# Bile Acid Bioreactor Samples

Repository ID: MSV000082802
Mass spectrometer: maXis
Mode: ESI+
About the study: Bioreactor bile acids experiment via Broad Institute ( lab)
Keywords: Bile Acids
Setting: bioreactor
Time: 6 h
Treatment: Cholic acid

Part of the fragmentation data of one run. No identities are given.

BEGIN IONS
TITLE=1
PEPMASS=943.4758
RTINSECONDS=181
730.3631 100
943.4725 49
731.3710 40
397.2053 25
230.1115 20
211.1435 17
625.3186 17
496.2828 16
838.4269 13
610.3222 12
END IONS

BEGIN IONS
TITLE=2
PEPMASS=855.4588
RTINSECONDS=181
642.3437 100
644.0121 56
643.3436 53
230.1121 36
496.2773 36
284.1222 35
397.2047 33
625.3181 26
472.2392 26
610.3173 24
END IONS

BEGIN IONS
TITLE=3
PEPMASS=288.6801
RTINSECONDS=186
110.0716 100
223.1561 47
178.1337 28
116.0715 27
251.1443 9
132.0122 8
224.1578 7
111.0742 7
170.0630 5
179.1375 5
END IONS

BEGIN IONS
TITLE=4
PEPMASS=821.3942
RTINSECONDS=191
245.1126 100
489.2321 38
230.1132 34
279.1350 22
244.1298 22
490.2378 16
249.1214 15
251.1369 15
246.1138 15
229.1553 15
END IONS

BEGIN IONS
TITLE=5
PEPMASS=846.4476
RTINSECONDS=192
230.1137 100
563.3078 32
533.2993 20
329.1810 17
231.1147 15
464.2343 12
599.3281 12
229.1552 11
434.2256 10
351.1553 10
END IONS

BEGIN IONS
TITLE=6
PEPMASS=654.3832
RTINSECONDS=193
427.2540 100
245.1136 87
244.1295 39
428.2595 28
229.1552 21
330.2018 17
217.1329 14
200.1379 13
126.0534 12
195.1123 11
END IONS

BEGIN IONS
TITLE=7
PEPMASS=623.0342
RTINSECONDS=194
623.0309 100
540.0062 81
477.9896 36
558.0159 24
475.9914 17
455.9884 14
393.9719 14
415.9737 11
413.9761 10
331.9521 9
END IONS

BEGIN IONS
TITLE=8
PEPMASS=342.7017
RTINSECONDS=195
243.1342 100
215.1382 90
213.0873 27
86.0960 27
230.1110 18
244.1346 10
133.0617 10
216.1414 9
185.1649 7
183.1489 7
END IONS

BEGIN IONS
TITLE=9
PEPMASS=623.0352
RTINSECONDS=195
623.0322 100
540.0068 93
477.9893 31
558.0168 27
475.9937 18
455.9850 17
393.9707 13
413.9792 13
415.9722 10
541.0079 10
END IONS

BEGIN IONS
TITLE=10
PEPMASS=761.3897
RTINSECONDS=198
245.1135 100
230.1129 50
489.2355 38
246.1158 19
217.1314 19
229.1571 18
201.1241 16
560.2722 15
213.1038 13
244.1301 12
END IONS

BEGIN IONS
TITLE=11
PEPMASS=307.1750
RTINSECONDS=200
146.0272 100
100.0208 22
105.0016 9
148.0242 7
147.0316 5
102.0171 3
86.0960 2
89.0579 2
167.1197 2
259.1314 2
END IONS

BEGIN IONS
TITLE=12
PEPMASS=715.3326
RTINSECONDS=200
229.1544 100
212.1035 76
440.2497 58
441.2531 20
326.1679 15
230.1608 14
184.1084 12
213.1040 12
227.1043 10
326.2031 9
END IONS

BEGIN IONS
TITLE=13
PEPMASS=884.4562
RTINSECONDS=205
884.4576 100
516.2849 35
710.3608 24
230.1134 21
244.1315 19
711.3476 14
314.1695 9
597.2662 9
342.1873 8
439.2950 7
END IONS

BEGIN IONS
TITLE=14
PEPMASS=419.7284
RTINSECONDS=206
230.1130 100
337.2244 38
183.1489 35
155.0809 31
252.1349 25
217.1334 25
245.1282 20
365.2195 17
399.2019 15
240.1701 14
END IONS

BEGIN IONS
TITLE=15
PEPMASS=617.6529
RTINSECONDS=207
316.1861 100
341.1822 26
211.1451 21
244.1296 18
317.1880 15
183.1510 14
332.1454 12
230.1141 11
512.2847 11
155.0830 11
END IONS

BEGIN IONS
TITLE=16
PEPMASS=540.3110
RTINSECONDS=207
215.1385 100
200.1395 69
228.1343 16
216.1414 10
183.1137 9
409.2433 7
201.1420 7
308.1969 7
537.3018 7
316.1866 6
END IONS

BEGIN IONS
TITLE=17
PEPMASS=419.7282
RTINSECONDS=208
230.1134 100
337.2235 49
217.1337 48
183.1480 45
155.0822 40
245.1286 30
365.2160 29
213.0887 27
252.1331 25
399.2083 16
END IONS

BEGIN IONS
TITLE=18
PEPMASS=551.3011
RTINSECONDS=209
326.2076 100
200.1389 35
215.1388 20
229.1547 20
327.2078 12
228.1347 10
201.1355 7
437.7358 5
216.1399 4
195.1113 4
END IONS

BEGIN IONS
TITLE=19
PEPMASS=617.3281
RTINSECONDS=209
316.1839 100
293.1595 84
211.1431 60
326.2055 47
275.1496 39
155.0831 31
341.1805 29
230.1121 29
503.2996 25
183.1487 24
END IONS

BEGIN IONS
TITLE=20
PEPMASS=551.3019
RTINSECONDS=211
326.2084 100
229.1538 22
200.1392 22
247.1100 15
215.1381 14
327.2107 10
228.1367 9
437.7363 5
325.1956 5
248.1143 5
END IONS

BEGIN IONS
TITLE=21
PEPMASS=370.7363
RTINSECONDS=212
166.0984 100
229.1536 48
268.1382 40
211.1193 21
183.1246 13
167.1023 12
133.0858 11
240.1418 11
201.1260 9
116.0692 9
END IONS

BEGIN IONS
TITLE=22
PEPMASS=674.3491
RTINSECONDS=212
244.1296 100
217.1327 73
527.2838 70
245.1278 62
229.1557 55
674.3487 46
226.1166 35
430.2270 34
298.1783 26
120.0802 24
END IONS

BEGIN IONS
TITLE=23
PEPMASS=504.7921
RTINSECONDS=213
230.1140 100
226.1189 17
213.0877 17
468.2458 16
339.2034 11
231.1176 11
215.1401 10
325.1872 9
133.0602 6
438.2714 6
END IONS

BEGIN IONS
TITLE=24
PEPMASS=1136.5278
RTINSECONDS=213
1136.5244 100
923.4086 22
838.4394 10
610.3004 7
924.4127 7
1038.5609 7
440.2489 6
229.1532 5
312.1931 5
709.3950 5
END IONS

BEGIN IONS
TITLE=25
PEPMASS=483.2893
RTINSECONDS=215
215.1384 100
183.1491 17
213.1263 11
211.1414 10
216.1447 10
308.1958 10
230.1166 7
229.1597 7
212.1525 6
244.1285 6
END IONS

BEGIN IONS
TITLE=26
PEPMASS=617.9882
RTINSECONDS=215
360.1907 100
245.1284 95
341.1800 58
217.1337 48
244.1297 37
229.1548 22
261.0898 19
358.1420 19
361.1953 15
120.0816 14
END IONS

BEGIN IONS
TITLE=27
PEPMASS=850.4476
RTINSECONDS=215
850.4443 100
257.1283 83
621.3395 73
230.1133 63
622.3407 34
593.3426 24
229.1311 22
411.1969 20
377.2171 20
594.3489 19
END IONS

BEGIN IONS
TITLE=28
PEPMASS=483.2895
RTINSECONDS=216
215.1390 100
211.1427 25
183.1489 18
216.1444 11
230.1171 10
308.1965 9
409.2441 8
199.1129 6
195.1154 6
316.1799 6
END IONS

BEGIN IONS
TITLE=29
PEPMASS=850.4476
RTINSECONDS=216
850.4433 100
621.3375 62
230.1147 55
622.3515 36
257.1274 30
593.3405 28
377.2194 26
244.1256 25
411.2095 25
213.1216 18
END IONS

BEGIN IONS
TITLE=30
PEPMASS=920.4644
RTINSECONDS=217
344.1809 100
588.3030 48
279.1348 21
523.2551 18
836.4127 16
345.1833 14
867.4307 14
230.1163 14
837.4075 13
589.3077 13
END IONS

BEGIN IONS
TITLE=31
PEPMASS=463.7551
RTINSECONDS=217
245.1129 100
197.1295 18
342.1806 15
217.1349 14
455.2635 14
227.1027 13
120.0807 12
169.1341 12
209.0907 9
358.2080 8
END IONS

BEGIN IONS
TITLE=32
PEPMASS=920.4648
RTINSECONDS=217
344.1812 100
588.3026 60
493.2436 27
279.1345 25
836.4187 23
589.3010 22
866.4263 18
523.2547 17
315.1550 15
428.2146 11
END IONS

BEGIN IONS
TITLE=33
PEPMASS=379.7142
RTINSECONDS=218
217.1322 100
245.1271 44
227.1024 37
171.1111 26
199.1080 24
344.1806 21
268.1662 18
118.0855 17
229.1172 16
183.1127 14
END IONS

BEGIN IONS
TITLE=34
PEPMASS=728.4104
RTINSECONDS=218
728.4084 100
244.1287 23
229.1526 22
230.1112 17
215.1405 17
244.1661 14
285.1483 13
428.2176 11
245.1257 11
398.2241 9
END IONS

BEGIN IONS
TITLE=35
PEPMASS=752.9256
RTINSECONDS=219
215.1383 100
653.3586 91
751.3643 77
654.3616 31
453.2440 24
635.3505 24
489.2333 23
636.3436 19
344.1805 15
316.1867 14
END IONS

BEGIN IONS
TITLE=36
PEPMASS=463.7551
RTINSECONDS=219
245.1141 100
197.1274 19
455.2622 16
246.1201 14
217.1342 12
358.2135 12
342.1829 11
441.2426 10
427.2679 9
120.0811 9
END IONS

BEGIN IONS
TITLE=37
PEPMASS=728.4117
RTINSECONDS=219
728.4083 100
230.1151 76
398.2267 41
285.1465 39
229.1566 18
286.1402 15
244.1268 13
329.1844 9
199.1160 8
399.2294 8
END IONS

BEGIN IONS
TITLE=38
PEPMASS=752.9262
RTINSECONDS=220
215.1387 100
653.3609 95
751.3644 50
654.3651 40
689.4329 28
635.3495 22
453.2440 21
489.2340 21
636.3431 19
216.1417 16
END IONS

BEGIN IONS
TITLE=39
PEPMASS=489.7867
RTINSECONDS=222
229.1547 100
326.2068 95
173.1282 51
340.1632 49
453.2430 30
226.1185 25
425.2536 15
341.1639 13
327.2096 13
230.1134 12
END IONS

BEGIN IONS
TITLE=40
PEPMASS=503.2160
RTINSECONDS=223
229.0965 100
184.0755 56
183.0918 22
230.1030 17
188.0698 12
185.0786 11
130.0655 7
215.1393 5
257.0910 5
173.1306 5
END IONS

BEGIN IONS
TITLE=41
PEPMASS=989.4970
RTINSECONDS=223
440.2488 100
989.4915 46
229.1558 38
441.2510 23
530.3011 19
428.2166 12
550.2479 7
215.1377 6
437.1670 6
212.0986 6
END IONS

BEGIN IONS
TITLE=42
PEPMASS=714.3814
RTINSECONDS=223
714.3820 100
229.1520 20
230.1124 15
615.3049 12
244.1282 9
340.1588 8
211.1457 8
245.1225 7
215.1353 6
341.1099 6
END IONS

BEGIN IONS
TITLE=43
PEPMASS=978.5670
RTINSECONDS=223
326.2074 100
653.3589 67
978.5676 31
530.2912 25
654.3625 25
229.1563 23
327.2094 22
415.2199 20
636.3289 15
975.4776 15
END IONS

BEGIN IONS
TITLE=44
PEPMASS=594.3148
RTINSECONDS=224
245.1125 100
215.1389 14
583.3221 14
246.1169 9
326.2043 9
455.2670 9
244.1290 8
342.1799 7
307.1623 7
584.3297 6
END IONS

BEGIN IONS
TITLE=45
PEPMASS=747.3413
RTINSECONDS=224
244.1656 100
747.3367 72
357.1117 40
213.1242 31
428.2156 30
245.1685 16
226.1559 11
229.1545 11
745.3893 10
244.1309 9
END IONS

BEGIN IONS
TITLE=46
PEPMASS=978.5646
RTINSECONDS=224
326.2058 100
653.3618 52
975.4736 34
976.4916 32
650.2859 25
978.5770 24
327.2064 23
229.1533 22
509.1991 20
415.2205 19
END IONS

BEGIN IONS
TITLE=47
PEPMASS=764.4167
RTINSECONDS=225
215.1380 100
653.3584 36
229.1558 34
316.1865 31
230.1154 27
216.1436 24
244.1277 22
530.2991 20
625.3697 19
654.3613 19
END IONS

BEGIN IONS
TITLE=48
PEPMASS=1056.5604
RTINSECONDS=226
1056.5577 100
843.4477 58
844.4542 25
709.3947 25
610.3205 22
397.2055 18
496.2766 10
229.1534 9
925.4503 9
625.3174 9
END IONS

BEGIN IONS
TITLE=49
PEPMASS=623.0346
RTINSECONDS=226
623.0307 100
540.0054 81
477.9885 32
558.0157 26
393.9706 16
475.9926 15
455.9856 14
541.0086 13
415.9726 12
245.1276 10
END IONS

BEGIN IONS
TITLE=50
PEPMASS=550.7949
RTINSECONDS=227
230.1135 100
337.2232 22
365.2175 20
235.1439 16
136.0756 12
213.0866 11
231.1168 11
183.1489 8
217.1324 8
263.1390 7
END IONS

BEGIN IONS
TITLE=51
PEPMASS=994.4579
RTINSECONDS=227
376.1865 100
619.2748 54
261.1237 34
994.4549 25
377.1932 21
618.2868 20
620.2725 20
879.3855 19
489.2702 19
591.2802 16
END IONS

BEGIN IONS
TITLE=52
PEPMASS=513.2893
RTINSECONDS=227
245.1131 100
171.1487 20
455.2650 16
342.1805 14
246.1158 13
199.1443 12
472.2932 9
227.1025 6
427.2682 5
486.2674 5
END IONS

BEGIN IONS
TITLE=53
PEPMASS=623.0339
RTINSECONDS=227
623.0302 100
540.0065 72
477.9893 25
558.0162 19
475.9935 15
393.9718 12
455.9871 12
413.9776 9
331.9527 8
415.9698 7
END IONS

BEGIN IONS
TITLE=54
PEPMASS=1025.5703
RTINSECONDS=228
1025.5657 100
827.4280 55
781.4598 30
828.4326 29
782.4625 16
583.3235 10
829.4337 8
373.1711 5
653.4005 5
584.3275 3
END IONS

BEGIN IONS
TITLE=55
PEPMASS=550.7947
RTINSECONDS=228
230.1133 100
337.2236 22
365.2177 21
235.1430 15
231.1151 10
213.0866 10
263.1383 9
136.0752 8
217.1337 7
245.1275 6
END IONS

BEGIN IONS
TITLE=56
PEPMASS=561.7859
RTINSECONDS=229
230.1138 100
235.1440 71
217.1333 61
136.0759 45
263.1398 28
245.1205 21
365.2167 12
360.1914 12
236.1472 11
213.0853 11
END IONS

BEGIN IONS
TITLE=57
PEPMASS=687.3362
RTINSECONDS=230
229.1545 100
440.2496 32
217.0819 15
212.1025 14
230.1578 13
288.1199 13
441.2523 8
534.2203 6
343.1961 5
647.3007 4
END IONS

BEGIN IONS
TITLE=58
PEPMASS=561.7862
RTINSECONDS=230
230.1139 100
235.1432 69
217.1340 54
136.0751 46
245.1255 35
263.1392 30
365.2161 20
231.1160 14
236.1474 14
337.2222 13
END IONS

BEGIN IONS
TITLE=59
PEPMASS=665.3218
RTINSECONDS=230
229.1537 100
203.1021 43
326.2069 38
663.3085 30
440.2517 28
136.0750 16
230.1135 14
344.1766 10
244.0961 10
212.1036 9
END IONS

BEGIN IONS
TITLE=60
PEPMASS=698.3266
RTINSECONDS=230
229.1543 100
440.2466 33
288.1188 30
217.0828 28
230.1567 16
212.1027 13
698.3215 9
462.2280 8
441.2522 8
244.1301 6
END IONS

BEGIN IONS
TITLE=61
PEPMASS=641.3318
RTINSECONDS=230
356.1605 100
229.1527 100
257.1282 66
427.2007 46
230.1561 36
169.0981 35
201.1403 30
132.0793 27
183.1469 23
357.1656 23
END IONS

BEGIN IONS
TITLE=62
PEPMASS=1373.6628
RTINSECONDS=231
1373.6566 100
934.4135 28
935.4252 10
440.2512 9
1145.4746 5
554.3360 4
553.3368 4
755.3957 3
936.4222 3
554.2916 3
END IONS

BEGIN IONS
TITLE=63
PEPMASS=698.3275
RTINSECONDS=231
229.1543 100
217.0818 37
288.1187 27
440.2509 23
230.1577 22
230.1145 9
441.2551 9
462.2345 8
212.1011 8
698.3182 6
END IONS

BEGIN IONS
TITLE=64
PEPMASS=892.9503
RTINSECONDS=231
428.2129 100
429.2134 28
230.1155 10
684.3475 10
323.1730 8
889.4507 7
685.3366 6
575.2853 5
440.2443 5
215.1385 5
END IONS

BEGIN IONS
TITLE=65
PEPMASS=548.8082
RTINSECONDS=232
230.1135 100
365.2184 20
337.2226 20
235.1440 14
136.0759 10
231.1161 10
213.0872 9
263.1387 7
245.1279 7
217.1339 7
END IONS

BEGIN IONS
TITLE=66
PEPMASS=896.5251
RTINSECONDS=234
698.3885 100
896.5255 53
699.3883 51
781.4597 37
428.2153 29
653.3983 20
583.3245 19
250.1192 17
643.3310 15
230.1100 15
END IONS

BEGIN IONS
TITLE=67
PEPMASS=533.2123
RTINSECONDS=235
229.1541 100
146.0268 54
229.0629 25
230.1575 12
277.0685 12
104.0529 6
116.0704 5
212.1089 4
146.0603 4
147.0269 3
END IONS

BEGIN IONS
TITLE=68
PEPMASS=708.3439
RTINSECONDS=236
229.1544 100
230.1135 55
440.2494 44
244.1268 28
212.1031 22
330.1270 21
215.1331 11
344.1839 11
259.0894 10
230.1541 10
END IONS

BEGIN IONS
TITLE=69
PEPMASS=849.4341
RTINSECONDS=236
341.1785 100
215.1377 21
244.1299 21
342.1814 16
440.2470 15
230.1169 14
344.1829 11
229.1534 10
245.1178 10
487.1984 10
END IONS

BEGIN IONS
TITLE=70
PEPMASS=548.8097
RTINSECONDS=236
230.1147 100
229.1533 65
245.1126 46
211.1440 34
337.2218 32
235.1433 22
365.2141 20
213.0867 19
231.1045 17
217.1314 12
END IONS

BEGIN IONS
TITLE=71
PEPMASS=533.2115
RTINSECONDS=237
229.1557 100
146.0272 48
230.1580 16
229.0664 13
277.0673 11
183.1507 10
213.1211 6
155.0862 6
116.0683 6
278.0679 5
END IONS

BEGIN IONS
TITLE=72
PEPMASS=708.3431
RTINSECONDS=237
229.1551 100
440.2449 43
230.1148 30
428.2105 21
330.1272 20
244.1283 17
215.1333 14
326.1986 14
227.0981 13
212.0997 13
END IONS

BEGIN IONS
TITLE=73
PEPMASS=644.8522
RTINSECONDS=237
344.1809 100
583.3223 60
244.1295 57
230.1143 54
245.1134 51
227.1033 31
215.1383 20
455.2613 19
584.3278 16
345.1864 15
END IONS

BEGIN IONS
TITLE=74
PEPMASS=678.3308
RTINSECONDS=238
229.1535 100
213.1225 33
341.1829 32
440.2564 28
534.2205 24
242.1176 21
230.1124 20
212.1036 19
244.1280 17
344.1823 16
END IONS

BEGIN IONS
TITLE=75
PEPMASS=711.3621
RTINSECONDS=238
428.2112 100
229.1537 70
440.2517 42
230.1143 25
212.1021 25
429.2165 24
226.1166 22
323.1749 17
331.1634 17
278.1582 16
END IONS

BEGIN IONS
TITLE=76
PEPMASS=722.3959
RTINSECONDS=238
722.3975 100
440.2516 65
229.1548 56
428.2106 29
212.1020 22
230.1187 21
244.1294 20
441.2542 13
213.1248 13
326.2064 13
END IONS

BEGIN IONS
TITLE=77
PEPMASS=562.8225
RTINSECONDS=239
230.1130 100
263.1378 74
229.1571 38
365.2176 21
155.0824 20
337.2244 19
199.1432 19
245.1126 15
171.1500 15
386.2099 14
END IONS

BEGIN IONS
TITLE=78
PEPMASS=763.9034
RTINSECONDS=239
244.1291 100
229.1559 22
656.3271 15
230.1181 14
213.1232 11
215.1394 10
609.3336 10
245.1173 9
326.2081 9
231.1161 8
END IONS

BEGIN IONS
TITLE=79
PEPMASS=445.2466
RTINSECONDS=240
229.1550 100
136.0754 74
217.1323 56
235.1456 51
383.2304 49
245.1286 48
155.0832 32
286.1754 30
399.2046 22
230.1519 14
END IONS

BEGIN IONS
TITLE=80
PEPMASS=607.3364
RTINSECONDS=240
230.1142 100
231.1148 13
136.0776 12
245.1174 12
213.1600 11
337.2230 11
365.2163 10
185.1652 9
213.0874 8
360.1916 7
END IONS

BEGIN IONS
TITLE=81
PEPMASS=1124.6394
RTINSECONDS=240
1124.6346 100
926.4966 28
781.4608 23
927.5018 16
782.4646 12
928.5024 7
472.2386 6
583.3221 5
783.4608 3
653.4033 2
END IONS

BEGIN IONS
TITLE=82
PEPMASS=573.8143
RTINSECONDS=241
474.7440 100
475.2454 53
171.1489 33
199.1440 26
344.1819 21
475.7461 18
426.2167 13
227.1019 10
230.1125 7
426.7190 5
END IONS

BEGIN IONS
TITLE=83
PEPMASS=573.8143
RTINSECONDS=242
474.7440 100
199.1438 86
171.1492 69
475.2450 50
344.1815 43
227.1017 21
230.1136 20
475.7480 20
199.1067 16
426.2194 13
END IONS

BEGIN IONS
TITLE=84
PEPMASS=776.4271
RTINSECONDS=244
245.1134 100
725.4201 29
230.1135 15
583.3237 12
246.1161 11
707.4031 10
726.4227 9
229.1535 9
708.4022 9
584.3329 7
END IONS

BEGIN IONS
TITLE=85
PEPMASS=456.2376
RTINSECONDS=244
136.0750 100
235.1434 41
229.1550 35
383.2262 17
116.0733 15
211.1461 9
292.1287 9
183.1499 7
100.0212 7
279.1185 6
END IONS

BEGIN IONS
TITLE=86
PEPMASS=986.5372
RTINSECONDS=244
480.2795 100
986.5411 74
365.2201 35
481.2772 30
724.3949 27
337.2291 19
725.4216 18
230.1134 14
661.3326 13
383.2292 12
END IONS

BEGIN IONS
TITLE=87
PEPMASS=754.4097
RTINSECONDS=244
245.1140 100
229.1556 21
681.3837 20
244.1292 17
681.4187 17
230.1126 16
682.3983 15
246.1217 13
428.2162 12
331.1654 11
END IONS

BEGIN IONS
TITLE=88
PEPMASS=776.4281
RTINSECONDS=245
245.1130 100
725.4222 36
726.4251 18
583.3231 13
246.1149 10
707.4115 8
230.1132 8
626.3510 6
331.1604 6
373.1716 5
END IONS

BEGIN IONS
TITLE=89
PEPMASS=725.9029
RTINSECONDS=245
245.1136 100
230.1146 19
624.3766 19
246.1185 15
229.1556 14
583.3277 11
625.3737 11
508.2818 10
606.3512 7
607.3546 7
END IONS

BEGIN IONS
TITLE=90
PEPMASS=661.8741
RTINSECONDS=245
245.1131 100
230.1136 18
583.3212 12
246.1139 11
496.3184 9
397.2457 8
497.3177 8
244.1337 7
584.3354 6
296.1966 5
END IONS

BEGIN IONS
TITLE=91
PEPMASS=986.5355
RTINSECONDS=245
480.2808 100
986.5392 76
481.2804 45
724.3972 29
383.2276 25
230.1111 24
365.2146 19
627.3565 17
366.2196 17
384.2255 16
END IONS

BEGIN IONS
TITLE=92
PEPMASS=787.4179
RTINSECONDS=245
245.1129 100
331.1586 59
230.1138 55
725.4188 30
213.1214 30
229.1504 23
344.1899 21
244.1286 18
360.1931 18
246.1165 16
END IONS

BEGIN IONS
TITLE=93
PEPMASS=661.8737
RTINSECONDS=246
245.1135 100
496.3145 13
583.3229 12
246.1176 11
397.2447 6
584.3261 5
455.2626 4
355.1580 4
497.3164 4
242.1485 3
END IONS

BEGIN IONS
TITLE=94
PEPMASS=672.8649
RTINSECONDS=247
245.1138 100
473.2752 78
496.3127 32
199.1080 21
397.2466 21
474.2768 18
497.3124 16
197.1320 14
583.3160 14
229.1539 14
END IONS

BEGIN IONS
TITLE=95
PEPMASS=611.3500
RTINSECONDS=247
245.1138 100
246.1152 12
583.3246 11
296.2003 10
201.1226 7
395.2660 7
229.1538 6
197.1263 6
455.2673 5
492.3185 5
END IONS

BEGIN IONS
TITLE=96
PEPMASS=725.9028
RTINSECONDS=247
245.1127 100
625.3690 14
246.1175 13
624.3782 13
244.1283 11
230.1176 11
229.1530 10
583.3137 9
237.1215 7
373.1701 6
END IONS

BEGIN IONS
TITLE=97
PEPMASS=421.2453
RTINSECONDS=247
151.1230 100
207.1126 43
215.1394 12
179.1180 11
268.1126 9
116.0720 7
419.7036 6
234.0439 6
155.0317 6
247.1593 6
END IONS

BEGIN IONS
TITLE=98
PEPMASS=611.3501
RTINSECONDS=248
245.1134 100
583.3171 16
296.1956 15
246.1136 12
395.2654 7
342.1795 6
197.1265 6
584.3259 5
355.1584 5
201.1230 5
END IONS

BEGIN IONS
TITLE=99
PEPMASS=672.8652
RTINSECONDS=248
473.2749 100
245.1143 34
474.2830 27
229.1543 23
397.2441 14
230.1118 13
296.2013 11
496.3078 9
199.1085 7
298.1798 7
END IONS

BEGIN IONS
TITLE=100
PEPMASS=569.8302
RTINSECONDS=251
245.1133 100
213.1599 38
227.1006 30
185.1702 19
455.2624 19
213.1294 17
244.1277 16
116.0709 16
229.1595 15
360.1982 15
END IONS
